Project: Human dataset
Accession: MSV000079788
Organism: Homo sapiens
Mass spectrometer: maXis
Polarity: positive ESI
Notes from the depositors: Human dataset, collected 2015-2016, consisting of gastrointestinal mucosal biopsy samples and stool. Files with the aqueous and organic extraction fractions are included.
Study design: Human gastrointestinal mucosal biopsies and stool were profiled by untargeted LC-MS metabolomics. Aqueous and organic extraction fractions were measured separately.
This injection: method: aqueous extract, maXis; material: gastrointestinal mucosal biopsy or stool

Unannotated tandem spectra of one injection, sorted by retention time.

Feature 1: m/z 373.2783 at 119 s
• 129.102:1000
• 139.043:214
• 143.118:261
• 171.009:214
• 171.113:219
• 180.074:237
• 197.165:290
• 295.062:243
• 356.152:319
• 371.181:638

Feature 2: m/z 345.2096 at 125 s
• 141.102:1000
• 155.118:618
• 167.081:719
• 169.100:292
• 183.063:691
• 183.112:401
• 186.120:950
• 200.138:934
• 241.155:424
• 343.188:344

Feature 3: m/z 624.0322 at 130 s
• 393.970:34
• 413.976:22
• 455.986:23
• 475.993:31
• 477.988:42
• 540.004:143
• 541.008:21
• 558.016:50
• 622.028:1000
• 624.032:25

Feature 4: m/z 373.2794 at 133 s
• 120.085:268
• 129.101:1000
• 142.085:444
• 148.059:537
• 150.057:263
• 197.162:377
• 199.179:555
• 230.137:267
• 261.141:293
• 371.190:545

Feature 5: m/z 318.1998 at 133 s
• 114.091:166
• 157.077:146
• 159.112:1000
• 160.116:128
• 170.057:109
• 173.127:247
• 178.086:100
• 220.071:99
• 238.085:95
• 316.166:126

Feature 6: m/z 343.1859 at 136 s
• 116.072:380
• 164.068:257
• 183.113:259
• 277.153:453
• 295.163:218
• 295.199:229
• 323.158:217
• 341.167:457
• 341.206:400
• 343.185:1000

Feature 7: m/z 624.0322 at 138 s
• 393.968:28
• 455.986:25
• 475.990:28
• 477.988:45
• 540.005:121
• 558.015:36
• 622.028:1000
• 624.031:29

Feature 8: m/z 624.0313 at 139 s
• 331.953:22
• 393.968:36
• 413.974:21
• 455.985:23
• 475.992:28
• 477.987:54
• 540.005:126
• 558.015:52
• 622.028:1000
• 624.031:33

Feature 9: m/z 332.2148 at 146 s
• 101.069:220
• 128.109:278
• 167.056:332
• 168.065:160
• 173.127:1000
• 174.129:154
• 187.143:632
• 200.070:267
• 285.124:159
• 330.133:181

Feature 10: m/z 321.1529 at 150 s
• 135.067:177
• 181.095:139
• 185.082:111
• 203.091:1000
• 204.093:119
• 219.112:252
• 221.102:350
• 303.142:228
• 319.164:163
• 321.155:896

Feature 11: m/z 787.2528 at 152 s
• 262.112:86
• 559.242:90
• 577.260:370
• 578.262:104
• 639.208:287
• 657.229:1000
• 658.226:521
• 659.234:109
• 770.264:105
• 787.251:946

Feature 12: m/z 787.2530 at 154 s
• 189.084:97
• 439.115:91
• 445.224:115
• 522.294:98
• 577.258:199
• 639.212:146
• 657.224:1000
• 658.226:376
• 771.255:105
• 787.251:688

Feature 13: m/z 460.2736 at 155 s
• 110.071:148
• 157.132:256
• 158.095:183
• 159.112:1000
• 161.091:217
• 185.126:400
• 187.107:614
• 188.069:118
• 231.113:135
• 300.192:211

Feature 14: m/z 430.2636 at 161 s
• 120.080:185
• 129.103:219
• 136.077:249
• 143.118:1000
• 144.119:143
• 171.112:680
• 187.145:199
• 215.138:180
• 228.133:379
• 428.181:263

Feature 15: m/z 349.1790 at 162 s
• 120.080:99
• 129.102:118
• 146.059:76
• 149.072:76
• 169.100:63
• 188.070:62
• 231.114:140
• 233.129:70
• 249.123:135
• 349.180:1000

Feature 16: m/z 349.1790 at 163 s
• 132.079:161
• 136.074:219
• 178.086:147
• 201.123:125
• 204.064:151
• 231.110:239
• 233.127:231
• 291.135:311
• 331.124:142
• 349.180:1000

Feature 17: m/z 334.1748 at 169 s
• 113.058:192
• 114.067:111
• 161.095:188
• 181.084:318
• 182.091:145
• 199.094:1000
• 200.102:342
• 248.136:91
• 290.148:338
• 334.176:962

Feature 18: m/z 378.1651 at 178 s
• 110.072:703
• 120.081:865
• 129.101:712
• 185.092:975
• 233.163:1000
• 243.088:652
• 263.136:771
• 376.182:750
• 376.191:837
• 378.161:636

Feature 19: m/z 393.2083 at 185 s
• 120.082:230
• 129.101:106
• 130.065:131
• 136.075:288
• 170.063:109
• 201.116:129
• 249.157:105
• 264.110:145
• 391.191:152
• 393.207:1000

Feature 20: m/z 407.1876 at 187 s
• 110.072:200
• 129.102:352
• 136.076:206
• 146.064:155
• 173.128:327
• 201.122:212
• 307.123:122
• 349.185:292
• 361.223:368
• 407.188:1000

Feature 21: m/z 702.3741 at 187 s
• 129.104:180
• 155.087:126
• 187.113:136
• 243.133:167
• 245.111:164
• 355.165:189
• 458.201:257
• 571.289:122
• 686.340:127
• 702.371:1000

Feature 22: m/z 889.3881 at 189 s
• 129.105:210
• 271.073:211
• 343.088:225
• 373.144:232
• 385.105:307
• 402.120:203
• 456.225:255
• 642.201:303
• 772.311:208
• 889.385:1000

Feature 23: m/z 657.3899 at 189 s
• 129.103:581
• 187.109:486
• 201.120:351
• 228.136:450
• 271.138:771
• 299.172:479
• 342.215:618
• 370.206:1000
• 469.275:445
• 655.261:398

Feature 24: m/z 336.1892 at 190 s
• 120.082:731
• 135.058:701
• 160.099:660
• 162.091:446
• 174.092:880
• 234.127:509
• 235.108:918
• 245.125:448
• 318.180:508
• 334.182:1000

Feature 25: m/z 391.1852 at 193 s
• 120.082:21
• 136.076:22
• 166.086:33
• 173.070:49
• 245.126:79
• 273.123:510
• 274.126:95
• 291.133:135
• 292.137:23
• 391.185:1000

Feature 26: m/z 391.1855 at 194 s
• 101.061:21
• 120.081:25
• 173.071:59
• 245.129:87
• 246.131:18
• 273.123:597
• 274.126:115
• 291.133:158
• 292.136:31
• 391.186:1000

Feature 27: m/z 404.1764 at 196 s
• 129.104:204
• 133.065:773
• 163.040:204
• 266.103:200
• 344.152:186
• 369.143:233
• 386.169:1000
• 387.172:341
• 402.157:168
• 404.177:271

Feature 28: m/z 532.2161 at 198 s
• 231.065:51
• 265.086:68
• 275.091:113
• 325.103:71
• 342.108:72
• 357.135:67
• 473.143:1000
• 474.146:264
• 475.145:52
• 532.216:81

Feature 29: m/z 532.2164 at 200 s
• 265.085:81
• 275.093:121
• 293.078:84
• 297.112:91
• 325.103:78
• 342.109:89
• 473.143:1000
• 474.145:324
• 475.151:74
• 532.214:162

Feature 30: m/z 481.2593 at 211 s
• 120.080:48
• 129.102:61
• 136.076:68
• 181.100:64
• 223.157:50
• 261.163:53
• 478.229:44
• 479.185:64
• 479.231:54
• 481.260:1000

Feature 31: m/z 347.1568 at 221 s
• 120.081:349
• 147.091:322
• 180.100:401
• 187.144:382
• 204.063:418
• 222.074:328
• 247.141:652
• 249.123:400
• 267.063:376
• 347.159:1000

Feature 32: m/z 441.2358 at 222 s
• 129.103:41
• 136.077:59
• 188.073:47
• 243.124:150
• 244.132:58
• 306.180:56
• 316.153:1000
• 317.157:217
• 439.151:34
• 439.189:48

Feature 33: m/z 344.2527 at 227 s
• 129.100:244
• 158.100:263
• 180.099:493
• 184.074:310
• 185.165:1000
• 199.181:488
• 227.173:260
• 245.188:410
• 309.090:288
• 326.166:240

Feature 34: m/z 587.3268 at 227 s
• 136.078:113
• 187.109:117
• 191.071:112
• 194.117:153
• 197.127:115
• 199.180:101
• 201.122:143
• 344.122:104
• 427.113:106
• 585.285:1000

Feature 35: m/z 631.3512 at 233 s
• 111.048:513
• 131.071:478
• 133.086:1000
• 136.075:631
• 155.071:973
• 177.111:891
• 219.118:511
• 297.154:616
• 315.169:562
• 523.319:564

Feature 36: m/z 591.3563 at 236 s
• 120.081:826
• 133.087:1000
• 166.089:414
• 177.110:659
• 229.152:604
• 244.090:513
• 283.140:442
• 299.129:424
• 588.272:432
• 589.249:487

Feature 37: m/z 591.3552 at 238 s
• 110.072:470
• 120.080:1000
• 129.102:666
• 166.082:437
• 180.103:856
• 229.124:462
• 240.135:557
• 296.109:437
• 589.197:584
• 589.252:622

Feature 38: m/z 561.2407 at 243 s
• 120.082:406
• 129.101:451
• 136.075:570
• 180.104:442
• 201.124:451
• 215.139:389
• 298.122:340
• 543.234:453
• 559.254:542
• 561.241:1000

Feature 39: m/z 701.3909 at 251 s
• 129.102:19
• 130.085:22
• 136.077:21
• 182.080:48
• 228.102:16
• 243.136:25
• 286.138:19
• 330.167:17
• 699.367:23
• 701.391:1000

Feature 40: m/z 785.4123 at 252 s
• 129.102:7
• 136.075:7
• 164.070:7
• 173.128:6
• 196.097:8
• 432.152:6
• 452.227:8
• 765.429:10
• 783.330:7
• 785.413:1000

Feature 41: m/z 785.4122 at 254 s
• 133.086:15
• 182.082:19
• 185.093:11
• 196.099:12
• 213.128:14
• 229.152:15
• 311.177:17
• 470.266:16
• 483.233:12
• 785.413:1000

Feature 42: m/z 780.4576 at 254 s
• 133.086:1000
• 155.069:263
• 159.094:268
• 177.111:690
• 287.146:321
• 329.142:261
• 660.323:294
• 763.427:360
• 777.409:292
• 780.451:744

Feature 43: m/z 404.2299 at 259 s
• 144.079:865
• 147.049:674
• 152.119:739
• 156.075:730
• 180.101:755
• 188.068:767
• 193.051:706
• 221.077:800
• 222.117:776
• 402.205:1000

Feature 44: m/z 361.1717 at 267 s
• 120.080:322
• 133.063:309
• 170.062:403
• 180.101:381
• 192.100:301
• 206.116:305
• 221.097:307
• 242.115:546
• 359.233:544
• 361.173:1000

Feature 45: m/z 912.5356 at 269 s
• 111.046:574
• 133.086:807
• 155.069:507
• 156.072:517
• 175.096:465
• 177.113:1000
• 180.101:458
• 305.182:644
• 895.506:505
• 912.532:666

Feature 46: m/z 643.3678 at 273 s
• 138.091:73
• 166.086:235
• 167.091:35
• 168.101:85
• 180.102:631
• 181.104:91
• 245.164:162
• 305.185:1000
• 306.187:178
• 307.189:33

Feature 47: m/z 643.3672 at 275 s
• 138.092:66
• 166.086:171
• 167.091:31
• 168.102:63
• 180.101:495
• 181.105:61
• 245.164:121
• 246.165:28
• 305.185:1000
• 306.188:194

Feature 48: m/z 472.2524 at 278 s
• 180.101:249
• 210.111:88
• 301.162:105
• 345.179:236
• 346.182:94
• 347.170:1000
• 348.173:206
• 368.193:145
• 470.743:86
• 472.248:312

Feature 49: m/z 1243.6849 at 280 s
• 162.059:27
• 177.106:47
• 263.146:27
• 287.140:30
• 305.186:43
• 306.188:29
• 331.163:29
• 419.233:32
• 1241.739:30
• 1243.689:1000

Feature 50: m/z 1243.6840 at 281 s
• 180.099:88
• 305.180:75
• 420.236:50
• 428.217:50
• 453.203:46
• 502.237:51
• 510.259:51
• 519.222:47
• 1008.823:50
• 1243.682:1000

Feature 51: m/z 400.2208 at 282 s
• 130.083:254
• 164.071:276
• 180.102:568
• 215.118:1000
• 262.071:348
• 272.124:335
• 275.137:737
• 340.205:405
• 384.181:261
• 400.217:491

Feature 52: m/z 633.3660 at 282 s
• 133.086:185
• 177.111:64
• 180.101:113
• 305.182:75
• 343.164:1000
• 344.170:285
• 467.244:64
• 510.221:59
• 630.328:65
• 631.332:67

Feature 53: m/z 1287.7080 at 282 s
• 133.085:53
• 269.131:20
• 287.143:31
• 290.164:20
• 307.159:19
• 371.100:22
• 419.148:20
• 596.328:24
• 1283.731:27
• 1287.711:1000

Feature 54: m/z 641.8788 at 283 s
• 133.085:591
• 180.103:724
• 305.184:504
• 344.169:649
• 345.178:461
• 440.222:444
• 468.245:913
• 484.242:736
• 609.322:1000
• 610.327:498

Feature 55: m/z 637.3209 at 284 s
• 343.165:335
• 344.173:1000
• 345.175:179
• 346.178:26
• 468.248:23
• 469.256:177
• 470.259:56
• 512.238:127
• 513.240:37
• 637.323:510

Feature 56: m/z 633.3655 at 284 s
• 343.165:350
• 344.173:1000
• 468.247:25
• 469.256:179
• 512.237:131

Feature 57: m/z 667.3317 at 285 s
• 133.088:225
• 343.160:315
• 373.173:501
• 466.231:1000
• 467.238:801
• 468.243:481
• 499.264:601
• 510.220:437
• 635.303:810
• 636.307:209

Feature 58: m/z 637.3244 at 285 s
• 343.166:613
• 344.174:1000
• 345.176:340
• 346.178:38
• 468.248:35
• 469.256:298
• 470.260:78
• 512.238:196
• 513.241:60
• 637.324:489

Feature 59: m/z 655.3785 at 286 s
• 133.086:1000
• 155.069:469
• 177.112:588
• 180.102:402
• 283.174:412
• 359.161:292
• 595.186:569
• 652.334:652
• 652.847:315
• 653.339:337

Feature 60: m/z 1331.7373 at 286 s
• 133.086:78
• 180.099:41
• 305.188:37
• 343.165:31
• 419.227:31
• 550.206:33
• 637.328:39
• 1329.648:32
• 1329.704:29
• 1331.742:1000

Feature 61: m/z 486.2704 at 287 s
• 182.092:29
• 196.107:23
• 343.176:92
• 345.144:34
• 361.187:1000
• 362.189:190
• 363.190:25
• 486.270:252

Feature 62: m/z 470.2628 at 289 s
• 126.091:34
• 152.070:46
• 166.086:202
• 178.086:43
• 180.102:106
• 285.159:79
• 344.171:129
• 345.180:1000
• 346.183:240
• 470.263:507

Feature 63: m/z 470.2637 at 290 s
• 126.091:56
• 166.086:167
• 180.102:100
• 272.150:46
• 285.159:96
• 303.171:37
• 344.171:131
• 345.180:1000
• 346.182:180
• 470.264:454

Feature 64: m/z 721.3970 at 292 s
• 133.085:240
• 166.087:109
• 177.112:169
• 180.101:149
• 481.261:107
• 718.382:412
• 718.882:252
• 719.380:213
• 719.882:130
• 721.389:1000

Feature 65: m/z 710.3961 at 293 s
• 133.086:1000
• 180.100:688
• 305.153:451
• 349.181:547
• 419.237:438
• 437.236:609
• 481.259:863
• 525.286:603
• 569.313:527
• 708.337:432

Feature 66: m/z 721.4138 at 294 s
• 133.085:1000
• 177.111:680
• 180.103:240
• 199.099:234
• 243.125:243
• 303.169:420
• 321.177:243
• 718.886:277
• 719.390:306
• 719.901:186

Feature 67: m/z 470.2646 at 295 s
• 126.091:35
• 166.086:78
• 180.101:60
• 272.150:30
• 285.159:49
• 344.171:66
• 345.180:1000
• 346.183:239
• 347.183:33
• 470.263:541

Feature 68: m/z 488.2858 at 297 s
• 110.072:52
• 178.097:279
• 180.101:74
• 184.108:76
• 196.108:1000
• 197.111:104
• 345.144:105
• 361.185:50
• 474.356:67
• 488.285:167

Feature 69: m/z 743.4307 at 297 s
• 131.070:168
• 133.086:1000
• 137.057:204
• 177.111:408
• 180.103:171
• 287.151:168
• 305.175:191
• 419.227:178
• 740.399:350
• 741.388:172

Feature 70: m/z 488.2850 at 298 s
• 178.096:287
• 180.103:173
• 184.107:56
• 196.108:1000
• 197.110:114
• 345.142:302
• 346.145:69
• 361.185:70
• 474.357:96
• 488.285:198

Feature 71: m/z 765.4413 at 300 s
• 131.072:228
• 133.085:978
• 156.077:263
• 177.111:1000
• 180.098:258
• 185.127:202
• 221.138:344
• 762.408:366
• 762.911:312
• 763.334:198

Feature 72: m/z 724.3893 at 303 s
• 307.128:34
• 345.179:23
• 470.267:24
• 473.218:25
• 474.222:321
• 475.225:106
• 599.306:649
• 600.310:234
• 601.314:59
• 724.391:1000

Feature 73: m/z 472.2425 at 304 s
• 124.076:37
• 168.066:64
• 180.102:1000
• 181.105:107
• 303.169:188
• 304.173:50
• 345.178:40
• 347.159:203
• 348.163:40

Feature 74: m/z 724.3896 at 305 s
• 136.076:29
• 180.102:61
• 303.175:30
• 345.177:33
• 474.222:350
• 475.226:114
• 599.307:688
• 600.310:280
• 601.311:58
• 724.391:1000

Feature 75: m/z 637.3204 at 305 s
• 343.164:345
• 344.172:1000
• 345.174:240
• 466.231:194
• 472.243:245
• 484.242:646
• 510.222:537
• 511.223:223
• 635.307:245
• 637.318:394

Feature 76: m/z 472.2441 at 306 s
• 124.076:31
• 168.065:61
• 180.102:1000
• 181.105:91
• 303.170:154
• 304.173:29
• 347.159:147
• 348.163:36

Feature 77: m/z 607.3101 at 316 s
• 134.097:261
• 180.101:337
• 257.163:754
• 258.167:172
• 301.152:218
• 303.169:142
• 343.165:203
• 344.170:433
• 468.248:1000
• 593.332:709

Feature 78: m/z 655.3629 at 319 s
• 180.102:498
• 181.105:112
• 347.161:176
• 373.172:104
• 466.231:245
• 467.239:122
• 498.257:1000
• 499.259:363
• 591.318:223
• 592.314:87

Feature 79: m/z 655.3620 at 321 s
• 180.102:729
• 301.154:166
• 345.148:177
• 347.158:187
• 359.165:149
• 466.232:201
• 467.234:305
• 498.258:1000
• 499.262:357
• 591.315:223

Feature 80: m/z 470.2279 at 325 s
• 157.061:55
• 168.061:44
• 180.101:409
• 303.166:66
• 327.133:57
• 345.144:1000
• 346.148:191
• 347.155:82
• 461.735:71
• 468.200:40

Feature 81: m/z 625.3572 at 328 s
• 301.153:125
• 343.163:112
• 344.172:267
• 468.248:694
• 469.251:250
• 540.004:104
• 593.332:616
• 594.336:206
• 622.028:1000
• 623.030:351

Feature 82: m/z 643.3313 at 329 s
• 126.091:348
• 166.086:288
• 180.102:680
• 291.168:372
• 303.168:1000
• 304.170:283
• 466.234:414
• 482.220:295
• 484.239:477
• 641.321:308

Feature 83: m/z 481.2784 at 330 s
• 161.095:493
• 166.084:512
• 169.100:488
• 180.101:1000
• 243.136:415
• 287.204:415
• 359.156:529
• 367.225:460
• 427.245:595
• 463.268:974

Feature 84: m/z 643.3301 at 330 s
• 120.082:297
• 180.100:701
• 291.166:745
• 303.169:1000
• 466.232:415
• 484.243:426
• 500.234:610
• 502.252:439
• 625.310:318
• 641.325:316

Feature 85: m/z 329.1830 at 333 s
• 148.073:112
• 152.095:94
• 155.093:91
• 162.088:77
• 186.088:84
• 191.032:86
• 206.086:101
• 213.093:88
• 215.115:91
• 329.180:1000

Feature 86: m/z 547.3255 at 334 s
• 126.089:131
• 180.101:245
• 271.142:223
• 272.152:363
• 297.159:458
• 298.166:1000
• 299.171:255
• 422.241:793
• 423.245:249
• 547.326:493

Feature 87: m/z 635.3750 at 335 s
• 166.088:39
• 180.102:169
• 181.104:33
• 182.119:44
• 307.202:39
• 329.182:1000
• 330.185:221
• 343.162:34
• 344.171:101
• 347.159:36

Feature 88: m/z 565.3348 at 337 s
• 180.102:184
• 299.175:189
• 315.169:498
• 316.174:181
• 422.242:1000
• 423.247:677
• 424.253:375
• 441.257:169
• 547.324:283
• 563.349:248

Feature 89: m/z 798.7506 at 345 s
• 129.102:242
• 157.133:1000
• 168.100:188
• 180.101:486
• 185.128:626
• 186.127:216
• 303.166:188
• 371.193:300
• 497.152:232
• 662.419:223

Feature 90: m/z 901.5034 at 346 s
• 180.102:70
• 359.159:92
• 468.242:69
• 484.243:70
• 758.412:118
• 883.499:386
• 884.498:291
• 885.503:82
• 899.487:105
• 901.505:1000

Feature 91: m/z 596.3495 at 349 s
• 180.102:108
• 302.161:99
• 303.167:102
• 345.179:657
• 346.183:127
• 428.252:161
• 468.242:142
• 470.263:1000
• 471.267:324
• 596.351:270

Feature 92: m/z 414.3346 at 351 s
• 112.076:138
• 145.102:132
• 180.103:181
• 197.094:143
• 288.118:215
• 293.208:171
• 394.305:149
• 412.251:140
• 412.304:185
• 414.333:1000

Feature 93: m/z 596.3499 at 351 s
• 180.101:118
• 344.171:85
• 345.180:652
• 346.183:138
• 468.244:100
• 470.263:1000
• 471.267:258
• 593.330:68
• 594.337:62
• 596.350:276

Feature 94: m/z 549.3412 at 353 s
• 299.175:470
• 300.182:1000
• 301.186:203
• 302.190:25
• 424.258:137
• 425.265:202
• 426.270:76
• 549.342:330

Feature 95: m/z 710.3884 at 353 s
• 180.102:79
• 293.125:81
• 404.219:30
• 460.221:62
• 461.224:30
• 585.307:331
• 586.307:162
• 708.372:84
• 708.422:54
• 710.389:1000

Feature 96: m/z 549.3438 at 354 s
• 299.176:490
• 300.183:1000
• 301.186:202
• 302.189:24
• 424.258:126
• 425.265:181
• 426.270:67
• 549.344:319

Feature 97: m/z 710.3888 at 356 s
• 180.101:63
• 293.128:134
• 294.133:56
• 431.181:64
• 460.218:125
• 461.229:74
• 585.306:421
• 586.311:165
• 708.372:100
• 710.388:1000

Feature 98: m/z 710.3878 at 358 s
• 180.102:232
• 293.127:107
• 418.143:125
• 431.178:257
• 432.186:90
• 433.185:95
• 461.220:80
• 585.302:334
• 586.307:138
• 710.388:1000

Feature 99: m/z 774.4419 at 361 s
• 180.100:277
• 357.178:742
• 358.184:141
• 430.328:109
• 482.267:196
• 490.349:162
• 593.331:129
• 649.357:644
• 650.359:299
• 774.442:1000

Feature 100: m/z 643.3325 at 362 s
• 150.091:341
• 168.101:337
• 180.101:568
• 210.111:295
• 273.158:402
• 275.175:429
• 291.169:1000
• 303.169:695
• 331.163:328
• 432.210:294
